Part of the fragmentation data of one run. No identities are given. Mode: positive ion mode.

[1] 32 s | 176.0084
(152.9884 24) | (146.0090 74) | (125.0104 127) | (118.9949 55) | (118.9480 40) | (116.1380 63) | (116.0053 220) | (107.9888 50) | (107.0002 201) | (104.1303 58) | (104.0125 298) | (103.9952 79) | (99.9917 37) | (97.0052 110) | (96.0000 312) | (95.0087 999) | (91.0291 19) | (87.9381 23) | (86.9924 53) | (86.0819 76) | (86.0468 83) | (86.0020 240) | (78.9910 54) | (77.9881 96) | (76.9970 99)

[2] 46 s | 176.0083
(173.9500 34) | (170.9647 29) | (147.0076 39) | (146.0070 84) | (125.0100 93) | (119.9219 31) | (118.9882 43) | (117.9987 34) | (116.9933 31) | (116.0061 417) | (115.9788 51) | (113.0237 40) | (108.9905 45) | (107.0022 59) | (105.0105 82) | (104.0121 145) | (97.9935 44) | (97.1150 15) | (97.0004 39) | (95.9983 80) | (95.0082 999) | (94.9801 43) | (86.9934 39) | (86.0803 35) | (86.0289 28) | (86.0021 312) | (85.9335 26) | (76.9973 116)

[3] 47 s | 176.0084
(145.9863 43) | (137.0017 57) | (125.0125 97) | (120.9622 43) | (118.9929 44) | (118.9462 23) | (116.1368 50) | (116.0061 354) | (105.0204 56) | (104.0140 195) | (102.9506 104) | (99.0030 55) | (97.9972 99) | (95.9995 57) | (95.0090 999) | (94.9833 50) | (86.9934 136) | (86.0015 251) | (82.9704 44) | (79.0246 45) | (76.9978 219) | (74.9728 29) | (72.0025 72)

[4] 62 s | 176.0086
(146.0060 62) | (134.9763 71) | (125.0118 498) | (118.0028 108) | (116.0838 50) | (116.0055 515) | (104.0144 656) | (102.9516 76) | (97.0038 76) | (95.9992 87) | (95.0090 999) | (91.9989 69) | (89.9973 53) | (86.0032 721) | (76.9972 277)

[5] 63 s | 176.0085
(137.0019 66) | (125.0090 160) | (116.0061 470) | (104.0127 329) | (102.9549 55) | (100.9832 80) | (100.9365 74) | (99.9572 55) | (99.8517 41) | (96.0104 278) | (95.0111 999) | (94.9366 81) | (86.9928 126) | (86.0021 453) | (79.0220 51) | (77.0016 84)

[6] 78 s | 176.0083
(146.0075 127) | (125.0105 230) | (119.9521 61) | (117.0090 125) | (116.0067 745) | (104.0155 346) | (95.0090 999) | (85.9993 171) | (85.9772 168) | (77.9733 101) | (76.9981 312) | (74.9736 185)

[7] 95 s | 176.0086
(146.0052 89) | (142.0558 54) | (129.0051 33) | (125.0106 96) | (116.0073 284) | (109.9944 61) | (107.9927 33) | (107.0025 45) | (104.0146 351) | (102.9522 62) | (96.9971 44) | (96.8934 28) | (96.0729 23) | (96.0038 118) | (95.0088 999) | (94.9700 22) | (87.9961 61) | (86.9894 90) | (86.0987 21) | (86.0592 22) | (86.0039 630) | (76.9982 123) | (76.9650 34) | (72.0395 77)

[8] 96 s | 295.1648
(278.0995 37) | (216.9864 36) | (202.0253 60) | (182.0780 44) | (176.9811 73) | (175.9884 49) | (174.9874 57) | (174.0293 152) | (165.0912 79) | (164.0943 999) | (156.9821 50) | (150.0209 77) | (148.8295 276) | (123.0663 75) | (120.0458 61) | (103.0553 51) | (94.0406 69) | (87.1005 61)

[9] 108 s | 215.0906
(215.0927 458) | (179.0712 62) | (157.0499 68) | (155.0274 28) | (151.0756 42) | (146.0072 405) | (141.0546 158) | (140.0473 34) | (136.9987 65) | (136.8562 29) | (126.0142 24) | (125.0110 235) | (118.9903 42) | (117.0039 40) | (116.0058 592) | (111.8677 25) | (111.0452 63) | (109.0221 33) | (107.0033 43) | (105.0456 170) | (104.0140 358) | (103.9705 29) | (97.9936 44) | (97.0279 27) | (96.0080 86) | (95.0490 44) | (95.0090 999) | (92.0560 32) | (89.9696 24) | (87.0015 54) | (86.9729 33) | (86.0026 541) | (83.0489 27) | (79.0577 26) | (78.9933 25) | (76.9977 73)

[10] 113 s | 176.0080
(146.0063 266) | (125.0128 87) | (120.0063 69) | (116.0054 419) | (107.0017 57) | (104.0141 523) | (95.9961 190) | (95.0093 999) | (86.9932 226) | (86.0041 281) | (80.9917 57) | (79.0185 51) | (78.9914 101) | (77.9867 112) | (77.0003 198)

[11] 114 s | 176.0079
(159.0798 60) | (146.0049 41) | (138.0006 68) | (136.9821 31) | (125.0126 95) | (117.9997 119) | (116.0059 371) | (107.9906 42) | (107.0009 159) | (105.9051 29) | (105.0080 33) | (104.0147 564) | (103.9042 63) | (97.0034 99) | (95.9964 103) | (95.0102 999) | (86.9916 95) | (86.0065 306) | (79.0199 30) | (76.9995 75)

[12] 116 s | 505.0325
(427.0257 237) | (386.0352 97) | (385.0334 369) | (368.0367 74) | (367.0189 999) | (349.0092 340) | (325.0269 76) | (307.0141 173) | (306.0539 88) | (305.0798 262) | (304.0596 53) | (303.0606 427) | (289.0050 70) | (288.0299 72) | (287.0662 89) | (286.0527 69) | (285.0492 180) | (261.0668 350) | (246.0418 323) | (245.0715 221) | (244.0620 46) | (243.0557 480) | (243.0262 43) | (241.0438 47) | (228.0319 197) | (227.0627 97) | (226.0543 128) | (225.0424 347) | (210.0218 51) | (209.0503 58) | (208.0354 41) | (207.0318 189) | (197.0478 77) | (152.9894 78) | (134.9788 44) | (120.9286 40)

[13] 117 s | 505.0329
(445.0365 98) | (427.0256 188) | (386.0249 42) | (385.0331 265) | (369.0178 67) | (368.0186 125) | (367.0188 999) | (349.0156 191) | (346.9821 36) | (321.0692 108) | (307.0164 179) | (306.0371 100) | (305.0755 81) | (303.0587 339) | (287.0638 155) | (283.2020 41) | (275.0645 44) | (261.0652 295) | (246.0420 159) | (245.0727 243) | (245.0220 37) | (244.0602 53) | (243.0554 521) | (241.0386 66) | (228.0344 276) | (227.0593 65) | (225.0465 357) | (216.9516 62) | (210.0231 101) | (209.0497 59) | (208.0385 90) | (207.0320 148) | (191.0382 49) | (177.0156 39) | (138.9363 60) | (134.9791 87)

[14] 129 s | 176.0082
(152.9923 66) | (146.0093 155) | (127.0051 34) | (125.0110 137) | (120.9650 30) | (116.1377 54) | (116.0060 500) | (107.0000 117) | (105.0115 135) | (104.0152 376) | (100.9586 26) | (97.9953 43) | (97.0039 40) | (96.0092 111) | (95.9876 42) | (95.0092 999) | (94.9836 38) | (86.9938 103) | (86.0256 27) | (86.0031 430) | (80.8728 33) | (79.0181 25) | (77.9877 83) | (77.0000 40) | (76.8843 65)

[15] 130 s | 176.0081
(146.0087 78) | (125.0111 61) | (118.9928 38) | (116.0060 138) | (107.0026 97) | (105.0146 36) | (104.0151 452) | (102.9520 24) | (97.0028 98) | (96.0041 64) | (95.0099 999) | (86.9950 26) | (86.1180 32) | (86.0027 259) | (78.9943 27) | (77.9873 34) | (76.9881 25) | (73.9922 21)

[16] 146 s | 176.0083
(146.0069 120) | (137.0040 43) | (129.0091 45) | (126.0111 34) | (125.0119 304) | (118.9895 95) | (118.0026 139) | (116.9940 51) | (116.0065 363) | (108.9899 30) | (108.0107 57) | (107.9911 39) | (107.0009 71) | (105.0124 45) | (104.9936 59) | (104.0144 619) | (103.0195 50) | (97.9509 55) | (96.0037 122) | (95.9799 60) | (95.0087 923) | (86.9937 198) | (86.0030 999) | (78.9877 55) | (76.9958 106)

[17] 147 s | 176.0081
(146.0086 133) | (125.0114 191) | (121.9748 33) | (118.0315 29) | (116.0053 170) | (108.9966 41) | (106.9982 33) | (104.0147 262) | (103.9958 34) | (96.0053 67) | (95.0094 999) | (86.9934 58) | (86.0370 13) | (86.0036 440) | (77.9965 49) | (76.9968 74)

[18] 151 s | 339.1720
(323.0806 38) | (265.1675 29) | (263.9861 20) | (262.1644 136) | (262.1235 44) | (261.1624 519) | (261.1330 48) | (234.1659 18) | (233.1678 349) | (216.1402 80) | (207.0948 74) | (195.0911 36) | (188.1457 316) | (180.0585 24) | (171.0943 33) | (164.0162 29) | (162.0883 36) | (159.1056 24) | (148.0724 110) | (146.1020 31) | (132.0773 27) | (121.0807 93) | (120.0829 999) | (114.0837 39) | (105.0699 93) | (103.0574 150) | (96.0798 31) | (96.0532 40) | (91.0573 75) | (87.0985 52) | (86.0953 99) | (85.0408 44) | (81.0135 30) | (79.0224 177) | (70.0636 54)

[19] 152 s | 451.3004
(451.3037 509) | (424.3117 95) | (423.3088 534) | (327.2569 200) | (326.2554 999) | (301.1191 29) | (242.0966 35) | (238.1579 35) | (225.1225 44) | (224.1406 148) | (215.1844 35) | (210.1584 80) | (207.1287 29) | (206.1279 62) | (202.9308 30) | (200.1780 43) | (199.1619 36) | (198.1610 47) | (193.0983 28) | (172.0807 47) | (169.0995 150) | (151.1217 49) | (143.1151 39) | (143.0945 33) | (142.1053 28) | (141.1022 301) | (130.1059 46) | (129.1019 381) | (127.0885 39) | (125.0700 36) | (116.0719 31) | (110.0602 329) | (97.0802 30) | (85.0398 89) | (84.0808 34) | (70.0650 193)

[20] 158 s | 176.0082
(151.0778 38) | (146.0046 93) | (134.0159 22) | (125.0112 90) | (116.9930 75) | (116.0059 213) | (115.1353 17) | (107.0005 107) | (104.0153 259) | (96.9996 48) | (96.0057 157) | (95.0096 999) | (89.0607 15) | (86.9916 85) | (86.0022 221) | (79.0232 28) | (76.9969 70)

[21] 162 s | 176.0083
(146.0067 146) | (130.0664 34) | (125.0116 43) | (118.9517 36) | (117.9988 39) | (116.1556 36) | (116.0058 416) | (113.0110 57) | (109.9860 44) | (108.0124 51) | (107.0015 30) | (105.0444 38) | (104.0139 530) | (103.9208 57) | (100.0170 58) | (97.9976 35) | (97.0031 75) | (95.0094 999) | (86.9924 128) | (86.0049 191) | (81.8834 19) | (79.0231 26) | (77.0005 69)

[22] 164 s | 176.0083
(146.9606 42) | (146.0041 81) | (125.0098 100) | (116.9931 58) | (116.0065 247) | (108.9955 50) | (107.0021 81) | (104.0142 355) | (102.9534 29) | (98.9832 41) | (95.9939 74) | (95.0092 999) | (87.0066 76) | (86.0041 393) | (77.9851 44)

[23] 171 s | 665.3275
(441.2614 100) | (385.0603 86) | (377.0869 96) | (365.1388 119) | (340.2060 110) | (339.1748 307) | (318.1677 104) | (318.0823 103) | (317.0876 252) | (315.0832 193) | (298.3110 108) | (297.0747 142) | (291.0604 102) | (285.1992 117) | (284.1922 87) | (283.1895 999) | (278.0992 97) | (275.0957 100) | (270.0903 100) | (265.1833 392) | (237.1901 95) | (201.1642 232) | (193.0618 103) | (191.8625 135) | (191.1396 92) | (177.0653 105) | (169.0871 536) | (151.1477 91) | (151.0767 269) | (141.0516 186) | (139.0733 110) | (123.0835 158) | (123.0431 153) | (97.0614 123) | (81.0720 94) | (81.0415 103)

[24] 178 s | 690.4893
(449.0228 28) | (417.1043 25) | (342.2383 28) | (338.2455 218) | (337.2399 999) | (320.2316 54) | (319.2281 346) | (305.0672 26) | (302.2276 34) | (301.2214 140) | (291.2313 25) | (289.2195 25) | (285.0896 29) | (284.2054 27) | (283.2023 34) | (267.0356 32) | (255.2110 75) | (231.2192 53) | (223.1004 25) | (215.1324 27) | (203.1453 48) | (190.1665 49) | (175.1444 26) | (175.1164 55) | (171.1204 59) | (161.1016 34) | (159.1185 31) | (149.0995 27) | (137.1337 31) | (135.1198 78) | (135.0778 88) | (133.1014 52) | (127.0756 29) | (121.0694 24) | (114.9876 32) | (109.0649 26)

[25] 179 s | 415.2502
(338.2326 172) | (337.2368 711) | (320.2262 109) | (319.2240 999) | (301.2189 695) | (299.1992 113) | (287.2267 106) | (283.2055 173) | (279.2007 143) | (273.2242 128) | (243.1784 179) | (243.0560 102) | (241.2374 133) | (229.1057 119) | (227.1464 121) | (217.1932 115) | (215.9890 124) | (210.1414 108) | (187.1480 101) | (179.0664 99) | (175.1487 141) | (165.1305 207) | (163.1125 156) | (161.1326 189) | (157.0990 112) | (146.0587 109) | (145.1025 310) | (144.0926 104) | (135.0794 96) | (133.0980 175) | (123.0812 300) | (109.1024 112) | (108.0876 159) | (107.0884 114) | (95.0851 170) | (93.0731 120)

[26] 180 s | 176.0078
(146.0083 171) | (126.0107 28) | (125.0119 62) | (120.9701 35) | (116.0059 256) | (109.9892 28) | (107.0000 79) | (105.0152 38) | (104.0148 475) | (96.0000 204) | (95.0091 999) | (94.9814 26) | (87.8823 31) | (86.9911 99) | (86.9553 23) | (86.0038 371) | (77.9879 40) | (76.9979 103)

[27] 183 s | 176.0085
(152.9878 26) | (146.0066 303) | (137.0014 67) | (125.0106 126) | (117.0035 53) | (116.0068 561) | (108.0078 51) | (107.0037 145) | (106.0119 56) | (105.0112 65) | (104.0141 638) | (102.9497 44) | (97.9952 31) | (96.0096 172) | (95.0086 999) | (86.9907 201) | (86.0035 667) | (85.9804 36) | (77.9843 41) | (76.9991 78)

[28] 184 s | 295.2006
(295.2024 172) | (277.1917 71) | (264.1817 30) | (263.1755 987) | (243.0980 30) | (235.1814 41) | (232.1584 35) | (221.1302 48) | (208.1152 69) | (207.1141 777) | (190.1070 111) | (189.1437 42) | (189.1029 995) | (189.0510 40) | (180.1214 126) | (179.1180 999) | (178.1155 33) | (177.1048 186) | (176.0990 40) | (163.0874 219) | (161.0665 98) | (160.0640 350) | (160.0396 29) | (159.0566 96) | (150.0807 116) | (149.0713 89) | (148.0638 31) | (136.0635 80) | (135.0550 132) | (134.0682 30) | (132.0706 40) | (110.0601 70) | (109.0767 37) | (107.0616 40) | (105.0692 28) | (94.0291 37)

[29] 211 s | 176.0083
(157.9364 32) | (146.0096 176) | (137.1821 41) | (125.0101 109) | (120.9621 42) | (116.0056 103) | (107.0005 160) | (105.0147 66) | (104.0141 164) | (95.9973 84) | (95.0096 999) | (91.9775 20) | (88.0025 62) | (86.0037 356) | (77.0019 43)

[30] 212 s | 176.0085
(147.0091 65) | (146.0611 60) | (146.0097 157) | (125.0064 149) | (116.0091 294) | (115.8744 30) | (107.9911 97) | (104.0131 397) | (101.0234 75) | (95.9976 217) | (95.9415 28) | (95.0093 999) | (91.1238 62) | (89.0333 46) | (86.0042 590) | (76.9999 141)

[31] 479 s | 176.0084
(156.9845 14) | (155.0175 14) | (146.0091 165) | (138.9740 14) | (125.0107 105) | (123.1142 18) | (118.9890 15) | (118.9525 14) | (118.0027 54) | (117.0489 20) | (116.0065 561) | (109.9929 26) | (108.9978 12) | (107.0026 76) | (105.0098 19) | (104.0160 491) | (103.9926 14) | (102.9527 33) | (100.0225 22) | (99.0071 17) | (97.9980 57) | (96.9967 17) | (96.0005 146) | (95.0102 999) | (87.9910 16) | (86.9936 69) | (86.9203 16) | (86.0033 271) | (85.8709 14) | (81.0747 13) | (77.9856 14) | (76.9983 55) | (72.9924 30)

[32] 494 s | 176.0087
(147.0046 38) | (146.0109 37) | (138.9730 34) | (134.9763 27) | (125.0142 88) | (120.9599 53) | (118.9539 49) | (116.9963 36) | (116.0063 709) | (109.9847 20) | (107.0023 51) | (105.0076 30) | (104.0147 458) | (97.9963 31) | (95.0091 999) | (94.9481 51) | (88.9346 25) | (87.0017 36) | (86.0034 292) | (77.0009 112) | (72.9883 36)

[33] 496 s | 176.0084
(146.0089 107) | (121.0142 25) | (118.9509 65) | (116.0064 201) | (108.9916 40) | (108.0097 24) | (107.0008 30) | (104.9902 28) | (104.1397 31) | (104.0129 149) | (102.9526 49) | (99.9924 38) | (97.9930 30) | (97.0041 64) | (95.9997 108) | (95.0103 999) | (89.0058 57) | (87.9925 30) | (86.9945 93) | (86.0038 329) | (79.0205 33) | (77.9313 30) | (77.0378 21) | (76.9960 36)

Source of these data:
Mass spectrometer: Maxis II HD Bruker q-TOF
Run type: standard
Material: 5-(hydroxymethyl)-6-(1-hydroxypropyl)-4-methoxypyran-2-one
Project: NIH NGC Natural Products 2406 Standards analyzed by untargeted LC-MS/MS in positive ionization mode - part 1
Accession: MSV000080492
